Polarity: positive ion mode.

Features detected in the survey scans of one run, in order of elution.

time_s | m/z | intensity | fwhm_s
186 | 236.153 | 1.4e1 | 2
186 | 186.961 | 2.9e1 | 9
187 | 186.964 | 3.3e1 | 6
187 | 757.187 | 2.5e1 | 4
188 | 229.160 | 3.5e1 | 6
188 | 182.977 | 1.0e1 | 6
190 | 115.969 | 1.1e1 | 4
190 | 236.944 | 1.2e1 | 2
191 | 130.012 | 1.1e1 | 3
192 | 209.097 | 2.3e1 | 3
192 | 192.072 | 2.2e1 | 3
192 | 102.017 | 1.5e1 | 4
193 | 249.075 | 2.9e1 | 4
193 | 231.075 | 1.7e1 | 4
193 | 353.094 | 4.1e1 | 2
193 | 110.019 | 1.2e1 | 6
194 | 483.045 | 3.9e1 | 3
194 | 484.054 | 2.7e1 | 3
194 | 267.133 | 2.2e1 | 3
194 | 112.960 | 1.4e1 | 6
194 | 154.991 | 9.7e0 | 6
197 | 420.144 | 1.7e1 | 4
197 | 169.981 | 9.1e0 | 5
198 | 114.972 | 1.4e1 | 5
200 | 265.163 | 1.4e1 | 2
200 | 112.018 | 8.5e0 | 5
201 | 130.013 | 1.4e1 | 14
201 | 209.160 | 1.2e1 | 3
201 | 115.971 | 1.3e1 | 4
202 | 581.166 | 2.4e1 | 3
202 | 599.169 | 3.3e1 | 4
202 | 145.932 | 1.1e1 | 9
204 | 141.960 | 3.3e1 | 11
204 | 551.927 | 1.6e1 | 4
205 | 341.136 | 1.3e1 | 4
205 | 111.985 | 1.2e1 | 5
206 | 147.049 | 1.5e1 | 5
206 | 156.972 | 1.0e1 | 7
207 | 141.962 | 3.1e1 | 10
207 | 159.963 | 1.1e1 | 3
